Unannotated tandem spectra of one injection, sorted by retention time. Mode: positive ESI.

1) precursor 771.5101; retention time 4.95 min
762.419;18
753.518;42
753.483;17
735.523;13
735.493;20
572.479;32
572.453;15
469.304;14
363.286;34
339.286;96
337.273;100
335.266;12
311.256;23
184.076;35

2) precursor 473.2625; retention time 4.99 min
473.263;100
417.162;13
417.140;8
413.270;18
361.158;5
361.101;1
305.098;8
175.014;1
147.015;5
88.114;3
59.064;20

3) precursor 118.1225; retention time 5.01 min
118.124;97
101.122;12
100.115;8
86.098;100
74.061;4
72.083;14
59.080;3
58.069;22

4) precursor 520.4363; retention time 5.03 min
520.440;100
503.328;21
503.237;5
502.365;5
447.399;7
447.376;5
447.272;4
447.257;5
391.206;4
307.105;4
282.277;4
264.269;9
88.113;63
74.098;8

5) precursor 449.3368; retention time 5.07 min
449.336;100
432.351;1
431.391;5
431.365;2
413.374;1
403.395;2
169.086;1
59.064;49

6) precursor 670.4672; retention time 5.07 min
670.474;100
653.534;3
653.479;33
653.450;92
635.447;3
519.371;44
517.360;3
501.355;15
501.331;3
385.292;35
367.292;3
239.235;7
135.076;5
119.086;17

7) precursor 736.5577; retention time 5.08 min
736.560;21
678.506;100
184.073;18

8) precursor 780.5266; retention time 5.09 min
780.536;100
722.544;3
700.572;8
682.561;30
679.508;17
678.531;2
678.495;5
622.406;3
537.326;2
520.507;7
502.505;2
364.285;2
264.269;5
184.072;13

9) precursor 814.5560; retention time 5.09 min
814.552;87
797.526;81
780.533;7
779.520;21
761.516;6
625.518;8
598.491;100
597.486;13
389.305;6
363.290;70
361.275;32
339.289;35
337.275;71
311.260;8

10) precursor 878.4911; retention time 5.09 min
869.979;31
862.641;11
861.554;12
861.527;19
820.575;11
820.537;10
731.290;10
601.511;100
600.511;38
599.504;33
520.513;12
512.198;25
366.139;32
204.086;9

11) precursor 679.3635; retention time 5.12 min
679.362;7
677.330;5
185.076;40
184.072;100
124.999;4
86.098;2

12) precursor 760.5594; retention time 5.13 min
760.558;55
702.505;100
700.482;49
641.413;6
619.470;3
184.072;18

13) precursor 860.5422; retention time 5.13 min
860.543;26
843.513;56
816.456;4
802.533;3
802.509;3
756.438;2
702.496;3
701.497;3
700.501;8
700.475;5
600.495;4
583.506;5
577.516;100
503.191;2

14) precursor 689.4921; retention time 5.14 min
689.496;20
679.515;2
678.507;100
672.463;3
671.528;11
641.429;5
641.408;7
517.426;9
509.471;3
495.451;2
495.429;3
184.074;27
146.980;3

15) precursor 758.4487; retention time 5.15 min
758.450;100
756.153;1
756.058;2
740.514;2
723.533;2
700.490;39
641.419;6
641.400;4
617.453;1
573.486;14
517.425;4
495.439;2
184.074;4
146.983;1

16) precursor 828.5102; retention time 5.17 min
811.499;22
810.599;3
770.533;6
577.519;100
551.494;28
550.494;10
549.486;7
184.073;8

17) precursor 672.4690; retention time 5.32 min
672.477;62
655.448;100
654.533;9
654.445;2
521.383;2
492.480;4
264.269;3
120.089;6
119.086;14

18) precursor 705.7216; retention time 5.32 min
703.265;4
366.373;33
349.348;3
340.358;27
185.076;31
184.073;100
125.000;4

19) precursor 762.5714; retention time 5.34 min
762.574;25
704.522;100
184.073;15

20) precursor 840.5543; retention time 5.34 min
840.564;63
823.536;51
805.535;12
624.508;100
623.501;13
563.502;16
389.306;10
387.290;13
365.305;15
363.290;16
361.273;11
340.295;3
339.289;21
337.273;9

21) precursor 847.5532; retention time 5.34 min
847.555;100
830.558;3
830.533;5
830.507;3
803.533;4
787.521;2
787.491;2
770.504;13
718.404;3
630.321;2
574.253;2
552.342;14
334.176;2
219.176;9

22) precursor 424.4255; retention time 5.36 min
424.424;100
407.395;2
407.334;4
389.229;2
364.252;3
355.245;3
239.153;9
133.087;3
89.059;2
59.064;90

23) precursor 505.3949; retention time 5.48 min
505.396;55
470.391;4
59.084;5
59.063;100

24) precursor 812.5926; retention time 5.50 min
812.585;44
754.537;100
627.524;4
184.074;12

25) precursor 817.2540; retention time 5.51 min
817.265;6
800.544;29
782.552;9
730.535;100
628.534;5
601.508;9
366.310;4
364.290;15
363.290;20
340.291;19
339.289;26
337.273;5
219.172;6
184.073;10

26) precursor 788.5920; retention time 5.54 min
788.592;24
730.537;100
184.073;13

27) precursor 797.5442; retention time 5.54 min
780.512;100
762.510;3
625.519;5
614.517;7
581.494;86
540.273;40
496.309;11
439.222;4
359.252;8
324.288;15
279.266;5
222.012;7
184.073;8
102.056;23

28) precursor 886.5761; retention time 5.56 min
869.551;34
868.510;3
804.544;2
799.560;6
755.531;3
701.551;21
626.518;100
625.515;15
609.522;71
342.309;3
341.302;3
219.170;3
103.088;18
102.129;5

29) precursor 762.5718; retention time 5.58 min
704.521;100
621.486;84
577.520;4
335.257;2
184.073;17

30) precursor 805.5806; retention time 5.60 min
788.537;42
718.535;82
704.524;9
222.185;19
221.181;63
220.178;100
219.174;76
185.076;10
184.073;81

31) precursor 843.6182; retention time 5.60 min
840.874;11
826.562;12
756.551;100
627.523;13
599.504;5
366.310;4
365.304;5
364.293;4
363.290;5
184.073;10
60.066;7
59.064;89

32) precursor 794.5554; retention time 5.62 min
777.545;65
776.550;25
759.554;11
735.436;17
609.519;37
605.531;17
578.512;100
577.511;41
576.503;34
387.290;8
341.297;41
340.294;62
339.287;48
184.073;14

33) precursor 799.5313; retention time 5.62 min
782.534;21
782.500;3
712.483;4
600.504;100
599.506;5
583.508;42
571.459;6
516.278;3
497.340;3
496.337;6
339.292;5
313.274;3
219.168;3
184.072;10

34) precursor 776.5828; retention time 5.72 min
776.580;100
718.537;73
703.574;3
184.073;20

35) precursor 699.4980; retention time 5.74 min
699.497;100
682.478;100
681.536;23
548.400;57
548.373;5
547.393;21
530.386;34
519.504;14
414.326;33
413.330;18
268.274;13
267.273;12
184.073;6
119.087;7

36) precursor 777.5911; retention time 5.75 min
777.588;100
756.563;1
719.533;40
718.548;1
718.523;2
704.573;3
703.577;1
185.077;2
184.072;16

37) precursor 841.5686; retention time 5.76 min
841.567;32
824.542;21
783.569;15
625.518;100
339.289;4

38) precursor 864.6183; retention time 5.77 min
864.622;47
846.616;20
806.567;100
804.510;3
604.535;4
587.538;2
522.512;7
521.512;4
520.507;4
184.072;10

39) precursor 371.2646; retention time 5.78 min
371.265;100
362.260;30
356.265;2
354.371;19
354.339;2
354.301;2
294.214;2
264.267;18
222.017;7
184.076;5
162.947;20
136.932;1
129.053;8
118.922;3

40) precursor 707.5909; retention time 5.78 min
705.272;10
524.474;2
469.312;3
185.075;51
184.072;100
125.000;8
86.098;3

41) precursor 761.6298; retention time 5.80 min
703.574;100
576.506;6
184.073;27

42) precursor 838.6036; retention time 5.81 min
780.552;18
707.535;39
706.535;7
697.518;21
653.544;100
652.536;6
651.532;4
578.522;12
577.521;2
184.073;9

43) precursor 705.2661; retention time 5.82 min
687.569;4
186.077;13
185.076;32
184.073;100
124.999;3

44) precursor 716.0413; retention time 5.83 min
708.543;55
707.540;100
706.535;70
703.571;4
698.557;3
666.481;2
574.496;2
185.076;4
184.073;33

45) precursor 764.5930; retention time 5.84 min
706.536;100
623.502;28
579.525;8
184.073;15

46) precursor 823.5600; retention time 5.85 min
806.532;32
708.545;15
707.537;8
706.535;100
640.524;5
638.546;3
607.506;27
566.285;11
496.337;7
385.269;4
324.288;6
184.073;22
102.057;6

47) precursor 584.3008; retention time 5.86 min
584.295;28
566.308;5
566.284;4
507.342;9
385.274;100
269.234;5
133.106;2
131.080;4
102.054;5
67.063;3

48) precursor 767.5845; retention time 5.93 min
750.528;25
626.509;2
578.522;100
577.518;10
551.503;75
184.073;5

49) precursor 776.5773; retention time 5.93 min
776.575;100
759.534;14
718.540;1
635.500;4
591.529;1
577.514;3
560.509;10
559.504;1
519.290;2
518.287;2
493.277;1
325.294;1
184.073;14
102.056;3

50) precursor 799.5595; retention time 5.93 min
799.566;100
782.530;93
583.506;70
542.289;37
496.308;3
496.286;2
361.273;9
324.291;14
279.269;3
184.074;4
102.056;16

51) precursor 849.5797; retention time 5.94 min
832.550;34
734.557;26
733.553;9
732.550;100
666.551;5
633.519;22
606.555;2
566.284;9
385.289;3
385.271;4
350.301;7
222.013;3
184.073;21
102.056;4

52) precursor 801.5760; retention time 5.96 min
801.564;100
784.544;47
602.522;2
585.524;80
518.289;2
219.174;31
184.072;3
102.055;2

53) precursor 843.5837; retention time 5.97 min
843.584;33
826.560;19
785.574;2
756.557;2
627.535;100

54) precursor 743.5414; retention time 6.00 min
743.546;65
733.554;4
732.552;100
695.462;14
602.513;9
571.470;10
549.487;3
184.072;23
146.981;2

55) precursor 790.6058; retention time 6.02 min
732.551;100
649.518;18
605.540;14
604.537;2
603.531;2
184.073;13

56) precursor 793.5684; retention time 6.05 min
793.569;12
776.542;17
604.537;9
577.516;100

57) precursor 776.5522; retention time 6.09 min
776.549;100
718.593;29
717.598;2
635.514;2
591.534;82
577.517;45
184.073;9

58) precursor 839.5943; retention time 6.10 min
654.552;100
653.549;11

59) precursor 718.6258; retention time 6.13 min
716.286;5
700.581;11
556.530;2
185.075;42
184.072;100
125.000;5

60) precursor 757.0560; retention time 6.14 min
757.054;100
755.543;28
754.535;46
733.557;31
732.557;42
722.471;4
721.482;6
696.471;6
695.482;4
575.503;6
534.526;4
502.333;6
478.327;4
184.072;47

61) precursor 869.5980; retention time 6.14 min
869.599;17
852.570;18
782.565;12
653.548;100
652.536;2

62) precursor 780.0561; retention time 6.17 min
760.575;54
759.590;27
759.559;80
758.570;100
733.556;55
732.558;34
721.552;27
721.476;75
597.497;28
597.471;23
591.528;13
575.493;11
184.073;75
146.982;9

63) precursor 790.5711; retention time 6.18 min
790.561;100
732.553;81
649.518;38
605.542;20
604.537;2
184.073;19

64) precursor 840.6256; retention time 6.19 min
782.568;69
699.534;18
655.559;100
654.553;13
653.549;8
184.073;9

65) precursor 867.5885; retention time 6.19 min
850.566;4
809.586;100
808.582;6
651.533;17
590.557;3
184.072;10

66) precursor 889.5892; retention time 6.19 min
889.582;25
758.566;64
704.564;9
629.548;100
184.074;7

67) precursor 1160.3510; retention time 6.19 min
831.544;19
830.566;52
808.577;55
804.556;12
782.566;14
780.550;100
759.558;32
758.567;65
754.542;39
754.511;9
746.579;11
732.554;24
732.536;15
184.074;14

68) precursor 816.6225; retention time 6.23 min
758.568;100
675.533;12
631.555;63
630.552;12
629.546;9
184.073;13

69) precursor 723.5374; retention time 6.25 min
705.499;8
667.348;4
582.490;69
581.488;5
573.312;4
483.273;8
482.256;5
365.266;44
364.260;59
360.261;100
359.258;78
279.270;4
266.285;4
171.079;4

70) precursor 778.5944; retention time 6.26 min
778.589;100
761.554;11
720.575;1
720.550;3
637.519;12
593.538;3
562.525;10
561.518;2
521.304;1
495.292;3
494.283;2
351.302;1
184.073;15
102.058;2

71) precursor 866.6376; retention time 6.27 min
849.583;2
808.585;100
681.573;24
680.572;4
679.565;2
606.554;11
605.549;2
589.556;5
184.073;9

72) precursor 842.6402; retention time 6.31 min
842.628;29
784.582;100
657.570;4
184.072;11

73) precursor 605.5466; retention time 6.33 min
605.552;100
588.333;12
575.301;1
570.326;3
428.256;3
427.251;1
389.306;26
265.254;1
102.056;1

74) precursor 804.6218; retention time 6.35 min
787.567;15
746.569;100
663.539;3
605.556;3
588.542;13
521.306;4
520.300;3
184.072;26

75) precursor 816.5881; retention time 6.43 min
816.580;100
758.569;4
756.552;1
675.534;22
631.563;29
630.555;1
629.549;1
184.073;11

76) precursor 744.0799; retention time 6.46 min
744.074;3
736.575;52
735.571;100
734.565;78
731.605;6
694.518;2
603.524;18
602.521;42
601.522;5
185.076;4
184.073;39

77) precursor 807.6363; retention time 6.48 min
790.568;9
775.532;3
749.528;2
748.498;7
734.567;100
720.587;3
624.502;4
608.557;4
607.559;2
605.551;4
591.558;10
386.277;3
385.277;3
184.073;48

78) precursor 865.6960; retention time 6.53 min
865.687;6
848.579;7
810.596;4
805.494;4
783.577;20
734.573;7
734.545;3
680.567;100
679.556;3
649.552;3
600.489;2
578.512;2
184.074;4

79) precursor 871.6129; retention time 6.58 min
871.616;13
854.589;15
655.565;100

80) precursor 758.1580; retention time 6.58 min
616.541;6
185.071;8
184.072;100

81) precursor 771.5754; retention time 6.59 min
763.589;2
761.592;3
760.584;100
723.493;14
630.544;19
629.539;4
628.538;5
599.500;9
577.516;3
185.074;3
184.072;34

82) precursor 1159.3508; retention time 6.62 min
1159.343;100
1054.774;1
798.541;2
786.621;1
782.558;1
779.564;1
763.600;5
762.597;12
761.588;20
760.584;14
577.513;1
504.355;1
478.330;1
184.072;1

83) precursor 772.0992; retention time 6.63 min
762.587;3
761.585;90
760.582;100
724.494;10
723.491;12
630.546;2
600.503;7
599.499;10
578.526;2
577.519;4
185.075;4
184.073;39
146.981;2

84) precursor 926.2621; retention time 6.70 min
926.266;100
891.241;12
810.590;4
505.101;4
447.111;6
445.115;4
431.084;5
430.079;5
429.091;7
373.097;9
372.097;10
371.098;7
357.064;7
355.068;10

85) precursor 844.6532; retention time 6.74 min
786.600;100
703.566;3
659.587;10
184.073;12

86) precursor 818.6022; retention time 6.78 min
818.596;100
760.582;30
759.532;1
718.577;1
677.548;27
633.571;4
631.562;1
184.071;12

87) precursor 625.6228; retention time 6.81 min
625.620;100
608.391;29
590.563;1
552.333;8
538.519;11
538.489;1
520.511;25
502.476;2
496.261;7
495.266;2
440.199;3
282.280;1
264.267;10
88.114;37

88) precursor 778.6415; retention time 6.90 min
720.590;100
637.553;23
415.311;3
414.308;3
388.293;3
184.073;15

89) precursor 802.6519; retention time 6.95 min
784.564;5
744.589;68
661.554;45
536.312;10
442.310;7
413.305;100
390.276;51
387.290;4
361.273;8
219.173;3
185.076;5
184.073;29

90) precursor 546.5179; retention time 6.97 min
529.498;6
528.513;19
516.516;6
511.474;10
511.444;7
300.260;4
280.263;12
264.267;35
262.252;100
255.229;5
252.265;4
250.258;5
250.245;6
102.054;4

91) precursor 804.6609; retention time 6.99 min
804.656;20
746.605;100
663.568;2
184.073;11

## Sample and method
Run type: pooled QC
Study: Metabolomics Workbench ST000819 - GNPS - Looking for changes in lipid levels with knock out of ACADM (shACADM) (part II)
